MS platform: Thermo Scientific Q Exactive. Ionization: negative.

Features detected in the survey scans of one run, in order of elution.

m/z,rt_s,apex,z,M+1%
179.038,164,2.0e5,-,-
121.944,164,1.1e5,-,-
113.989,164,3.9e4,-,-
200.889,164,3.1e4,-,-
156.965,164,3.0e4,-,-
119.947,164,3.0e5,-,-
121.073,164,3.8e4,-,-
141.868,164,3.7e4,-,-
238.885,164,2.9e4,-,-
187.861,165,1.2e5,-,-
198.892,165,4.3e4,-,-
157.037,166,1.9e5,-,-
127.997,166,6.6e4,-,-
99.020,166,3.1e4,-,-
222.937,166,5.5e4,-,-
180.926,166,4.0e4,-,-
140.964,167,3.1e5,-,-
127.001,167,2.3e5,-,-
120.987,167,4.3e4,-,-
155.010,168,3.0e4,-,-
157.872,169,1.1e5,-,-
104.044,169,4.3e4,-,-
141.071,169,3.2e5,-,-
157.871,170,7.3e4,-,-
158.989,170,4.7e4,-,-
136.040,170,6.2e4,-,-
159.869,170,4.5e4,-,-
137.991,170,2.9e4,-,-
254.015,171,1.1e5,-,-
92.034,171,5.5e4,-,-
140.963,172,3.2e5,-,-
138.860,172,1.1e5,-,-
307.112,172,6.7e4,-,-
224.803,172,3.7e4,-,-
221.800,172,3.6e4,-,-
162.042,172,3.5e4,-,-
174.992,172,7.9e4,-,-
115.021,172,5.2e4,-,-
180.923,173,1.9e5,-,-
179.038,173,1.8e5,-,-
133.031,173,6.7e4,-,-
182.922,173,6.0e4,-,-
84.009,173,5.7e4,-,-
151.023,173,3.3e4,-,-
118.994,173,3.0e4,-,-
168.013,173,1.1e5,-,-
232.975,173,5.6e4,-,-
89.052,173,4.3e4,-,-
83.050,173,3.8e4,-,-
165.038,174,3.1e5,-,-
164.042,174,1.4e5,-,-
140.964,174,1.3e5,-,-
143.991,174,1.2e5,-,-
124.984,174,4.1e4,-,-
172.958,174,3.9e4,-,-
182.920,174,3.6e4,-,-
140.964,175,3.1e5,-,-
138.988,175,1.1e5,-,-
299.006,175,3.7e4,-,-
156.067,175,3.2e4,-,-
189.040,175,3.1e5,1,8
160.935,175,1.4e5,-,-
103.025,175,6.9e4,-,-
167.016,175,5.0e4,-,-
159.939,175,4.8e4,-,-
176.983,176,3.0e4,-,-
141.071,176,3.0e5,-,-
164.139,176,9.3e4,-,-
101.981,176,3.4e4,-,-
219.077,177,3.9e4,-,-
153.031,177,3.4e4,-,-
244.100,178,1.9e5,-,-
133.051,178,5.9e4,-,-
236.971,178,5.1e4,-,-
328.078,178,4.1e4,-,-
144.992,178,4.0e4,-,-
222.030,178,3.8e4,-,-
127.015,178,3.2e4,-,-
246.075,178,3.1e5,1,11
146.082,178,1.4e5,-,-
116.051,178,9.8e4,-,-
88.040,178,9.0e4,-,-
253.031,178,7.1e4,-,-
305.023,178,5.4e4,-,-
158.061,178,4.8e4,-,-
249.049,178,4.3e4,-,-
307.095,178,4.1e4,-,-
165.069,178,4.1e4,-,-
216.088,178,3.4e4,-,-
157.077,178,3.4e4,-,-
76.012,178,2.9e4,-,-
134.866,179,3.0e5,-,-
179.038,179,1.9e5,-,-
175.025,179,1.0e5,-,-
158.939,179,9.0e4,-,-
177.077,179,8.4e4,-,-
285.086,179,7.7e4,-,-
256.977,179,7.6e4,-,-
300.106,179,6.2e4,-,-
256.077,179,6.0e4,-,-
263.012,179,4.2e4,-,-
243.103,179,4.1e4,-,-
118.066,179,3.5e4,-,-
105.955,179,3.4e4,-,-
185.082,179,2.0e5,-,-
162.056,179,1.5e5,-,-
144.045,179,1.1e5,-,-
165.056,179,5.8e4,-,-
144.067,179,3.9e4,-,-
225.064,179,3.4e4,-,-
186.077,179,3.0e4,-,-
161.036,179,3.0e4,-,-
153.092,180,3.3e4,-,-
146.908,180,1.6e5,-,-
246.981,180,1.1e5,-,-
148.906,180,7.1e4,-,-
151.026,180,5.2e4,-,-
191.092,180,3.6e4,-,-
114.936,181,1.7e5,-,-
234.976,181,1.2e5,-,-
181.009,181,1.1e5,-,-
236.005,181,4.8e4,-,-
286.974,181,4.3e4,-,-
328.984,181,4.2e4,-,-
270.942,181,3.6e4,-,-
204.970,182,1.0e5,-,-
162.960,182,5.1e4,-,-
228.932,182,4.2e4,-,-
295.050,183,3.4e4,-,-
341.076,184,4.6e4,-,-
229.144,184,3.0e4,-,-
173.956,184,2.9e4,-,-
144.012,184,2.9e4,-,-
99.926,185,1.1e5,-,-
83.050,185,4.8e4,-,-
123.989,185,6.8e4,-,-
141.071,186,1.5e5,-,-
130.135,186,1.3e5,-,-
143.915,186,8.9e4,-,-
83.001,186,7.0e4,-,-
269.964,186,3.5e4,-,-
79.957,186,1.7e5,-,-
74.024,186,6.4e4,-,-
311.975,186,3.2e4,-,-
109.041,187,1.3e5,-,-
246.003,187,3.3e4,-,-
215.104,187,3.1e4,-,-
116.035,188,1.9e5,-,-
322.069,188,1.0e5,-,-
140.072,188,2.9e4,-,-
93.035,188,8.4e4,-,-
102.020,188,5.5e4,-,-
163.061,188,3.7e4,-,-
163.076,188,3.0e4,-,-
126.020,189,3.8e4,-,-
319.094,189,1.4e5,-,-
184.958,189,9.9e4,-,-
196.073,189,3.1e4,-,-
146.046,190,3.3e5,-,-
216.099,190,3.1e5,-,-
231.098,190,2.7e5,-,-
259.073,190,1.9e5,-,-
384.088,190,1.9e5,-,-
350.109,190,1.1e5,-,-
233.103,190,1.1e5,-,-
201.113,190,1.1e5,-,-
278.070,190,1.0e5,-,-
181.014,190,9.2e4,-,-
165.040,190,8.7e4,-,-
238.088,190,7.8e4,-,-
173.057,190,7.7e4,-,-
215.056,190,7.7e4,-,-
149.045,190,7.3e4,-,-
167.021,190,7.1e4,-,-
299.092,190,6.9e4,-,-
200.020,190,6.8e4,-,-
191.020,190,6.3e4,-,-
173.093,190,5.6e4,-,-
181.029,190,5.5e4,-,-
199.061,190,5.4e4,-,-
279.094,190,5.3e4,-,-
238.091,190,4.9e4,-,-
199.038,190,4.7e4,-,-
215.067,190,4.6e4,-,-
497.172,190,4.4e4,-,-
231.124,190,4.0e4,-,-
133.014,190,3.9e4,-,-
273.000,190,3.7e4,-,-
177.040,190,3.7e4,-,-
475.190,190,3.6e4,-,-
273.098,190,3.5e4,-,-
139.051,190,3.5e4,-,-
167.046,190,3.3e4,-,-
362.106,191,3.0e5,-,-
206.010,191,2.4e5,-,-
305.045,191,2.4e5,1,16
219.087,191,2.1e5,-,-
125.007,191,2.1e5,-,-
96.960,191,1.8e5,-,-
144.030,191,1.2e5,-,-
127.077,191,9.8e4,-,-
263.113,191,8.1e4,-,-
125.004,191,8.0e4,-,-
527.133,191,7.8e4,-,-
207.956,191,7.6e4,-,-
250.068,191,6.8e4,-,-
337.044,191,6.6e4,-,-
221.067,191,6.2e4,-,-
147.030,191,6.0e4,-,-
142.996,191,5.5e4,-,-
168.981,191,5.1e4,-,-
172.025,191,5.0e4,-,-
191.056,191,4.8e4,-,-
261.098,191,4.5e4,-,-
81.953,191,4.5e4,-,-
229.072,191,4.5e4,-,-
200.986,191,4.2e4,-,-
132.030,191,3.9e4,-,-
170.046,191,3.8e4,-,-
111.947,191,3.8e4,-,-
156.030,191,3.6e4,-,-
207.030,191,3.5e4,-,-
157.014,191,3.4e4,-,-
135.030,191,2.8e5,-,-
171.066,191,2.5e5,-,-
249.022,191,2.5e5,-,-
187.061,191,2.2e5,-,-
154.966,191,1.7e5,-,-
231.087,191,1.2e5,-,-
105.019,191,1.1e5,-,-
217.108,191,9.3e4,-,-
217.072,191,7.6e4,-,-
201.040,191,7.6e4,-,-
106.981,191,7.5e4,-,-
179.056,191,5.9e4,-,-
182.997,191,5.1e4,-,-
250.039,191,4.5e4,-,-
247.119,191,4.3e4,-,-
145.062,191,4.2e4,-,-
276.054,191,4.1e4,-,-
319.140,191,3.5e4,-,-
164.000,191,3.4e4,-,-
305.124,191,3.3e4,-,-
127.051,191,3.2e4,-,-
199.969,191,3.1e4,-,-
360.071,191,3.1e4,-,-
262.003,191,3.1e4,-,-
252.055,192,2.4e5,-,-
245.103,192,8.1e4,-,-
203.056,192,8.0e4,-,-
150.023,192,7.7e4,-,-
187.025,192,7.5e4,-,-
213.077,192,5.9e4,-,-
229.108,192,5.4e4,-,-
215.129,192,5.0e4,-,-
185.045,192,4.7e4,-,-
249.098,192,4.7e4,-,-
121.972,192,4.6e4,-,-
121.072,192,4.6e4,-,-
418.000,192,3.7e4,-,-
310.996,192,3.5e4,-,-
197.082,192,3.3e4,-,-
160.070,192,3.2e4,-,-
257.103,192,3.2e4,-,-
96.977,192,3.2e4,-,-
167.002,192,3.0e4,-,-
333.043,192,2.9e4,-,-
173.082,192,3.0e5,-,-
71.013,192,2.0e5,-,-
122.976,192,1.9e5,-,-
173.045,192,1.6e5,-,-
238.039,192,1.5e5,-,-
203.092,192,1.2e5,-,-
136.892,192,1.1e5,-,-
143.035,192,6.7e4,-,-
247.082,192,4.5e4,-,-
239.023,192,3.7e4,-,-
235.082,192,3.6e4,-,-
227.092,192,3.4e4,-,-
230.103,192,3.3e4,-,-
137.987,192,3.3e4,-,-
243.087,192,3.0e4,-,-
210.008,193,3.2e4,-,-
85.029,194,3.3e5,-,-
205.072,194,3.0e5,-,-
134.895,194,2.6e5,-,-
243.010,194,1.7e5,-,-
157.050,194,1.5e5,-,-
131.084,194,1.5e5,-,-
265.083,194,1.1e5,-,-
269.212,194,5.2e4,-,-
95.980,194,4.5e4,-,-
135.895,194,3.4e4,-,-
201.077,195,1.6e5,-,-
175.061,195,1.5e5,-,-
138.971,195,7.4e4,-,-
371.020,195,3.5e4,-,-
125.024,195,3.1e4,-,-
80.965,195,3.1e4,-,-
265.075,195,1.5e5,-,-
339.200,195,5.2e4,-,-
76.970,195,3.8e4,-,-
94.030,196,7.2e4,-,-
83.001,196,7.0e4,-,-
168.030,196,3.1e4,-,-
140.964,196,1.2e5,-,-
233.155,196,7.7e4,-,-
166.996,196,6.9e4,-,-
144.959,196,6.4e4,-,-
72.009,196,3.7e4,-,-
83.050,196,3.1e4,-,-
131.035,197,3.1e5,-,-
158.009,197,8.0e4,-,-
312.172,197,7.7e4,-,-
145.070,197,7.5e4,-,-
147.018,197,7.1e4,-,-
299.202,197,6.6e4,-,-
241.217,197,5.2e4,-,-
213.094,197,4.1e4,-,-
115.077,198,2.6e5,-,-
246.005,198,8.2e4,-,-
86.025,198,4.8e4,-,-
152.035,198,4.6e4,-,-
255.197,198,3.1e4,-,-
126.056,198,1.9e5,-,-
180.033,198,4.7e4,-,-
119.947,198,4.0e4,-,-
281.248,199,7.9e4,-,-
105.046,199,4.3e4,-,-
241.156,199,3.8e4,-,-
141.092,199,3.3e4,-,-
236.096,199,3.2e4,-,-
226.012,199,3.1e4,-,-
295.264,199,3.0e4,-,-
325.184,199,3.1e5,1,20
253.086,199,2.4e5,1,10
166.996,199,8.7e4,-,-
301.217,199,6.7e4,-,-
206.942,199,5.8e4,-,-
226.075,199,5.6e4,-,-
182.009,199,4.0e4,-,-
287.150,199,3.2e4,-,-
200.174,199,3.0e4,-,-
227.129,199,2.9e4,-,-
206.075,199,2.9e4,-,-
157.123,200,3.2e5,-,-
156.001,200,1.3e5,-,-
140.035,200,1.1e5,-,-
227.202,200,8.8e4,-,-
202.072,200,3.4e4,-,-
112.052,200,3.2e4,-,-
171.139,201,1.8e5,-,-
140.963,201,1.5e5,-,-
96.045,201,9.2e4,-,-
430.390,201,8.5e4,1,25
184.025,201,7.6e4,-,-
297.243,201,6.7e4,-,-
137.072,201,3.9e4,-,-
379.197,201,3.4e4,-,-
391.197,201,3.2e4,-,-
82.041,201,7.1e4,-,-
167.071,201,4.7e4,-,-
125.061,201,4.2e4,-,-
187.107,201,3.3e4,-,-
163.076,201,2.9e4,-,-
121.073,202,3.8e4,-,-
118.970,202,3.1e4,-,-
114.936,202,1.6e5,-,-
82.030,202,1.5e5,-,-
284.267,202,1.4e5,-,-
151.061,202,6.8e4,-,-
136.991,202,5.4e4,-,-
229.992,202,4.9e4,-,-
292.011,202,3.1e4,-,-
124.040,202,2.9e4,-,-
87.045,203,1.4e5,-,-
176.984,203,3.8e4,-,-
106.041,204,1.2e5,-,-
156.998,204,8.3e4,-,-
156.005,204,5.6e4,-,-
170.080,204,3.7e4,-,-
298.156,204,3.2e4,-,-
161.045,204,3.0e5,-,-
199.170,204,2.2e5,-,-
145.070,204,8.2e4,-,-
102.028,204,7.1e4,-,-
242.078,204,5.6e4,-,-
254.034,204,3.9e4,-,-
142.925,204,3.1e4,-,-
269.248,204,2.9e4,-,-
402.359,205,4.1e4,-,-
143.108,206,2.3e5,-,-
118.030,206,4.2e4,-,-
158.072,206,4.1e4,-,-
100.040,206,3.7e4,-,-
144.958,207,6.8e4,-,-
131.071,207,1.4e5,-,-
205.160,207,6.1e4,-,-
181.966,207,5.7e4,-,-
211.134,207,5.0e4,-,-
